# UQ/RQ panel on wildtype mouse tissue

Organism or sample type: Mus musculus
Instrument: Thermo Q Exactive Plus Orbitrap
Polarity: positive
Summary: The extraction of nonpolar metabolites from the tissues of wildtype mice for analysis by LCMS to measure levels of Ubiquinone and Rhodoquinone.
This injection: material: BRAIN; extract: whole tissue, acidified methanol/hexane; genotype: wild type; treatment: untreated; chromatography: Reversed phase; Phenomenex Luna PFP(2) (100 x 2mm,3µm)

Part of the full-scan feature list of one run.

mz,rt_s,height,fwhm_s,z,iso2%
851.481,628,3.1e4,2,-,-
782.017,628,2.6e4,10,-,-
918.534,628,2.9e4,2,-,-
906.611,628,2.5e4,2,-,-
903.591,628,5.4e4,4,-,-
861.502,628,4.5e4,5,-,-
848.460,628,4.2e4,7,-,-
862.533,628,3.7e4,3,-,-
774.837,629,3.5e4,1,-,-
864.447,629,3.0e4,6,-,-
800.516,629,3.2e4,3,-,-
738.510,629,2.8e4,4,-,-
773.598,629,8.8e4,2,-,-
734.670,629,3.7e4,1,-,-
857.573,629,2.8e4,1,-,-
852.486,629,2.7e4,3,-,-
624.506,629,6.0e4,18,-,-
708.528,630,3.2e4,5,-,-
877.563,630,5.1e4,2,1,-
691.510,630,4.7e4,16,-,-
911.550,630,2.9e4,5,-,-
749.250,630,2.7e4,3,-,-
829.545,630,5.5e4,10,-,-
818.563,630,5.2e4,1,-,-
634.528,630,6.3e4,30,-,-
820.599,630,4.7e4,2,-,-
718.534,630,1.1e5,49,-,-
803.572,630,3.6e4,4,-,-
821.585,630,3.1e4,2,-,-
862.522,630,2.5e4,2,-,-
908.520,631,2.7e4,5,-,-
631.562,631,2.6e4,15,-,-
854.559,631,3.0e4,5,-,-
890.463,631,5.1e4,5,-,-
889.574,631,3.6e4,4,-,-
749.811,631,3.0e4,1,-,-
910.541,631,2.7e4,1,-,-
851.478,631,2.5e4,2,-,-
828.541,632,7.9e4,1,-,-
820.584,632,4.7e4,1,1,-
845.538,632,2.5e4,2,-,-
818.559,632,4.9e4,2,-,-
820.600,632,4.6e4,2,-,-
635.537,632,2.5e4,6,-,-
760.694,632,1.1e5,1,-,-
734.671,633,3.5e4,1,-,-
656.567,633,2.8e4,4,-,-
850.476,633,5.1e4,2,-,-
844.533,633,4.7e4,9,-,-
750.645,633,2.7e4,1,-,-
861.504,633,3.6e4,3,-,-
821.585,633,2.7e4,2,-,-
903.591,633,5.5e4,2,-,-
877.552,633,4.8e4,5,-,-
773.598,633,9.1e4,2,-,-
892.466,633,2.8e4,2,-,-
850.489,633,4.4e4,1,1,-
800.641,633,3.8e4,1,-,-
842.579,634,6.4e4,17,-,-
900.547,634,3.5e4,3,-,-
918.538,634,3.3e4,2,-,-
901.535,634,2.6e4,1,-,-
820.592,634,4.8e4,1,-,-
829.569,634,6.0e4,3,-,-
758.219,634,2.4e4,7,-,-
734.671,634,3.5e4,1,1,-
800.624,634,4.5e4,5,-,-
801.661,634,2.9e4,1,-,-
877.565,635,4.3e4,2,-,-
724.630,635,3.0e4,6,-,-
889.567,635,2.8e4,2,-,-
821.596,635,2.8e4,1,-,-
828.567,635,9.8e4,2,-,-
831.563,635,3.5e4,5,-,-
789.626,635,8.2e4,32,-,-
803.568,635,3.3e4,5,-,-
906.610,635,2.6e4,2,-,-
773.577,635,9.4e4,5,-,-
907.517,635,4.0e4,19,-,-
845.531,635,3.9e4,2,-,-
862.537,635,3.3e4,1,-,-
738.506,635,2.6e4,7,-,-
820.602,635,4.9e4,1,-,-
800.522,635,3.7e4,2,-,-
795.564,635,3.7e4,2,-,-
761.691,636,8.9e4,1,-,-
883.520,636,6.5e4,17,-,-
854.558,636,3.0e4,3,-,-
828.561,636,9.7e4,1,-,-
861.506,637,4.0e4,1,-,-
900.539,637,2.9e4,2,-,-
877.551,637,3.6e4,4,-,-
760.212,637,3.3e4,1,-,-
774.834,637,3.0e4,3,-,-
879.572,637,3.0e4,4,-,-
843.565,637,2.7e4,1,-,-
901.522,637,2.7e4,2,-,-
745.571,637,4.4e4,1,-,-
857.561,637,2.9e4,1,-,-
891.456,637,2.7e4,2,-,-
903.565,637,4.5e4,3,-,-
844.529,637,3.3e4,1,-,-
828.567,638,8.6e4,1,-,-
850.471,638,4.2e4,1,-,-
761.299,638,3.7e4,2,-,-
734.670,638,3.5e4,2,1,-
822.586,638,4.8e4,9,-,-
918.532,638,3.0e4,4,-,-
892.469,638,2.9e4,2,-,-
844.552,638,4.4e4,4,-,-
821.595,638,2.7e4,2,-,-
824.447,638,2.8e4,1,-,-
828.541,639,7.8e4,1,-,-
918.537,639,3.8e4,2,-,-
800.512,639,3.7e4,1,-,-
863.540,639,3.3e4,2,-,-
738.509,639,2.6e4,2,-,-
799.541,639,6.4e4,19,-,-
831.580,639,4.5e4,3,-,-
708.525,639,3.4e4,9,-,-
889.566,639,3.1e4,1,-,-
829.566,639,5.8e4,1,-,-
877.565,639,4.5e4,4,-,-
818.556,639,5.3e4,3,-,-
800.522,639,4.1e4,6,-,-
856.501,640,4.7e4,1,-,-
850.461,640,4.3e4,1,-,-
817.550,640,4.2e4,21,-,-
879.563,640,3.5e4,3,-,-
803.574,640,3.1e4,1,-,-
891.637,640,2.8e4,1,-,-
929.773,640,2.7e4,12,-,-
773.572,640,8.4e4,2,-,-
761.299,640,3.6e4,1,-,-
892.471,640,2.7e4,1,-,-
750.645,640,5.0e4,1,-,-
795.559,640,3.5e4,4,-,-
879.585,640,4.2e4,1,-,-
637.520,640,3.3e4,14,-,-
852.497,640,3.0e4,3,-,-
903.589,640,4.4e4,1,-,-
820.581,640,3.4e4,2,-,-
900.542,640,3.0e4,3,-,-
738.510,640,2.9e4,1,-,-
800.625,641,4.2e4,6,-,-
845.532,641,2.6e4,2,-,-
829.545,641,4.7e4,4,-,-
908.521,641,3.1e4,9,-,-
818.542,641,5.7e4,2,-,-
725.631,641,2.6e4,4,-,-
903.565,641,3.5e4,1,-,-
857.568,641,3.5e4,1,-,-
906.608,641,3.0e4,2,-,-
795.567,641,3.7e4,1,-,-
856.563,641,5.5e4,5,-,-
911.547,641,2.8e4,1,-,-
802.579,642,6.8e4,25,-,-
862.531,642,4.4e4,11,-,-
851.485,642,3.4e4,5,-,-
760.212,642,3.4e4,1,-,-
831.580,642,4.6e4,1,-,-
861.498,642,3.8e4,1,-,-
852.481,642,3.0e4,2,-,-
901.528,642,2.7e4,2,-,-
802.447,642,3.7e4,4,-,-
745.575,643,5.4e4,14,-,-
861.510,643,4.9e4,4,-,-
828.541,643,8.5e4,4,-,-
795.558,643,3.9e4,5,-,-
877.546,643,3.3e4,3,-,-
761.299,643,3.4e4,3,-,-
906.610,643,2.6e4,1,-,-
889.570,643,3.1e4,2,-,-
903.562,643,3.8e4,1,-,-
820.595,643,5.1e4,2,-,-
803.571,643,3.2e4,3,-,-
803.447,643,2.9e4,7,-,-
939.459,643,2.7e4,4,-,-
845.521,643,2.7e4,3,-,-
872.465,643,2.6e4,1,-,-
890.459,644,6.0e4,2,-,-
910.537,644,3.0e4,7,-,-
773.543,644,9.1e4,4,-,-
861.499,644,6.0e4,8,-,-
844.557,644,4.8e4,4,-,-
831.564,644,3.6e4,7,-,-
883.524,644,6.5e4,33,-,-
829.541,644,5.1e4,3,-,-
909.540,644,4.6e4,2,-,-
822.581,644,3.8e4,3,-,-
637.522,644,2.9e4,4,-,-
821.583,644,2.5e4,1,-,-
900.556,644,3.3e4,1,-,-
828.542,645,8.0e4,9,-,-
866.461,645,3.5e4,4,-,-
906.618,645,2.4e4,1,-,-
760.808,645,7.1e4,1,-,-
892.477,645,3.0e4,5,-,-
803.570,645,3.2e4,3,-,-
901.520,645,2.5e4,1,-,-
849.465,645,3.2e4,4,-,-
856.563,645,4.7e4,6,-,-
877.567,645,4.2e4,2,-,-
818.553,645,5.0e4,4,-,-
822.590,646,3.1e4,1,-,-
910.530,646,3.1e4,1,-,-
773.535,646,1.0e5,2,-,-
724.791,646,2.6e4,2,-,-
863.517,646,3.7e4,3,-,-
760.212,646,3.5e4,1,-,-
867.466,646,2.8e4,1,-,-
902.589,646,8.0e4,3,-,-
820.602,646,4.5e4,2,-,-
893.472,646,3.4e4,1,-,-
909.545,646,5.3e4,9,-,-
761.299,646,3.4e4,3,-,-
911.552,646,2.6e4,5,-,-
822.591,646,3.4e4,10,-,-
900.540,647,3.1e4,2,-,-
875.485,647,4.9e4,21,-,-
848.461,647,4.0e4,7,-,-
724.630,647,3.8e4,10,-,-
800.630,647,2.7e4,1,-,-
845.470,647,2.5e4,2,-,-
889.577,647,3.5e4,1,-,-
708.522,647,2.9e4,2,-,-
800.525,648,3.9e4,3,-,-
864.512,648,3.1e4,1,-,-
818.562,648,4.4e4,1,-,-
845.452,648,3.3e4,1,-,-
910.534,648,3.0e4,3,-,-
803.448,648,3.0e4,1,-,-
818.547,648,5.1e4,3,-,-
831.450,648,2.9e4,2,-,-
830.565,648,6.9e4,5,-,-
800.616,648,3.5e4,2,-,-
798.541,648,1.1e5,2,-,-
886.556,648,5.5e4,12,-,-
821.586,648,3.2e4,3,-,-
870.464,648,2.9e4,1,-,-
906.607,648,2.5e4,1,-,-
856.487,648,4.9e4,2,-,-
824.457,648,4.0e4,5,-,-
867.454,648,2.6e4,2,-,-
773.540,649,9.9e4,3,-,-
795.565,649,3.1e4,1,-,-
734.671,649,3.0e4,3,-,-
822.456,649,3.0e4,2,-,-
846.470,649,3.6e4,1,1,-
842.561,650,4.2e4,1,-,-
795.549,650,3.1e4,3,-,-
907.521,650,2.8e4,4,-,-
900.546,650,2.7e4,3,-,-
803.577,650,2.6e4,3,-,-
800.523,650,4.3e4,1,-,-
851.469,650,3.2e4,1,-,-
854.472,650,4.3e4,1,-,-
637.522,650,3.0e4,18,-,-
724.788,650,2.5e4,5,-,-
798.549,650,1.0e5,3,-,-
805.446,650,5.6e4,3,-,-
942.472,650,2.5e4,6,-,-
773.534,650,9.9e4,3,-,-
841.431,650,2.8e4,2,-,-
870.462,650,3.1e4,1,-,-
905.611,651,6.7e4,8,-,-
856.486,651,5.5e4,2,-,-
843.442,651,3.2e4,6,-,-
847.481,651,2.7e4,1,-,-
889.562,651,2.7e4,3,-,-
851.481,651,4.1e4,5,-,-
783.030,651,3.2e4,3,-,-
918.529,651,2.8e4,1,-,-
842.585,651,4.6e4,3,-,-
761.300,651,3.1e4,2,-,-
800.623,651,3.0e4,5,-,-
750.645,651,8.2e4,1,-,-
807.464,651,5.8e4,1,-,-
903.565,651,3.4e4,8,-,-
931.490,651,3.1e4,4,-,-
915.443,651,2.7e4,2,-,-
800.519,651,3.5e4,1,-,-
789.622,651,6.8e4,3,-,-
890.626,651,2.4e4,3,-,-
868.433,651,3.3e4,1,-,-
855.475,651,2.9e4,2,-,-
866.458,651,4.0e4,2,-,-
826.482,651,2.9e4,1,-,-
844.443,651,2.9e4,1,-,-
825.462,651,2.8e4,4,-,-
910.521,652,2.8e4,2,-,-
820.581,652,4.5e4,8,-,-
941.472,652,3.9e4,10,-,-
845.459,652,3.6e4,1,-,-
865.505,652,3.3e4,3,-,-
914.443,652,2.5e4,3,-,-
944.470,652,3.0e4,2,-,-
854.458,652,5.3e4,1,-,-
849.450,652,3.8e4,1,-,-
818.575,652,4.1e4,1,-,-
821.457,652,2.5e4,3,-,-
890.450,653,6.6e4,27,-,-
798.563,653,8.2e4,2,-,-
854.468,653,6.7e4,2,-,-
802.595,653,4.1e4,1,-,-
847.469,653,4.8e4,1,-,-
842.434,653,4.2e4,4,-,-
803.464,653,3.1e4,2,-,-
848.449,653,5.8e4,3,-,-
856.477,653,5.3e4,2,-,-
891.464,653,4.8e4,14,-,-
855.476,653,4.3e4,2,-,-
898.469,653,3.3e4,5,-,-
840.439,653,3.1e4,1,-,-
867.454,653,3.0e4,1,-,-
849.462,654,4.5e4,1,-,-
803.446,654,4.0e4,2,-,-
872.458,654,3.5e4,4,-,-
844.451,654,4.6e4,2,-,-
897.476,654,3.3e4,8,-,-
912.535,654,2.7e4,2,-,-
795.555,654,2.4e4,2,-,-
916.447,654,4.0e4,10,-,-
821.442,654,4.2e4,3,-,-
872.444,654,3.9e4,1,-,-
827.474,654,3.0e4,2,-,-
822.442,654,9.5e4,3,-,-
846.456,654,7.6e4,10,-,-
875.476,654,5.6e4,23,-,-
789.622,654,5.4e4,1,-,-
825.449,654,5.0e4,6,1,-
941.472,654,5.0e4,7,1,-
820.450,654,4.0e4,3,-,-
800.620,654,3.1e4,1,-,-
940.457,654,2.7e4,2,-,-
822.447,654,9.2e4,7,-,-
850.457,654,8.0e4,19,1,-
856.478,654,6.1e4,3,-,-
852.480,655,7.1e4,10,-,-
828.460,655,3.5e4,1,-,-
840.433,655,3.1e4,1,-,-
917.450,655,3.6e4,6,-,-
954.379,655,3.3e4,3,-,-
939.451,655,3.1e4,8,-,-
848.459,655,6.7e4,4,-,-
773.525,655,9.0e4,2,-,-
823.449,655,7.7e4,11,-,-
943.487,655,6.6e4,9,-,-
861.493,655,5.3e4,7,-,-
891.451,655,4.8e4,2,-,-
876.551,655,4.6e4,2,-,-
952.386,655,3.1e4,5,-,-
895.461,655,6.5e4,10,1,-
833.465,655,6.2e4,8,-,-
780.452,655,9.2e4,5,-,-
824.444,655,7.5e4,7,-,-
841.564,655,4.2e4,1,-,-
868.433,656,4.8e4,6,-,-
871.459,656,3.1e4,5,-,-
942.479,656,3.8e4,1,-,-
832.461,656,1.0e5,10,-,-
865.519,656,5.7e4,9,-,-
915.441,656,4.0e4,8,-,-
891.463,656,3.8e4,2,-,-
783.022,656,3.3e4,5,-,-
953.385,656,2.9e4,6,-,-
873.472,656,2.8e4,5,-,-
869.446,656,5.4e4,8,-,-
938.435,656,3.3e4,1,-,-
791.017,656,2.6e4,4,-,-
849.465,656,5.1e4,6,-,-
956.389,656,2.7e4,5,1,-
802.456,656,4.8e4,12,-,-
842.415,656,4.7e4,5,-,-
945.497,656,4.1e4,2,-,-
820.450,656,3.7e4,4,-,-
841.429,656,3.3e4,12,-,-
725.631,656,2.5e4,9,-,-
870.450,656,5.7e4,9,-,-
867.434,656,4.0e4,3,-,-
874.464,657,6.6e4,1,-,-
844.451,657,5.4e4,2,-,-
826.472,657,3.9e4,5,1,-
795.550,657,2.5e4,1,-,-
844.427,657,5.1e4,8,-,-
761.300,657,3.0e4,8,-,-
829.534,657,2.9e4,3,-,-
954.388,657,2.7e4,3,-,-
944.489,657,6.0e4,8,-,-
955.387,657,3.5e4,7,-,-
889.561,657,3.2e4,1,-,-
824.439,657,6.1e4,1,-,-
855.466,657,5.5e4,9,-,-
789.621,657,5.2e4,1,-,-
905.585,657,4.9e4,1,-,-
803.456,657,3.8e4,1,-,-
789.035,657,3.3e4,10,1,-
822.594,657,3.2e4,9,-,-
828.548,658,4.3e4,2,-,-
907.516,658,2.6e4,2,-,-
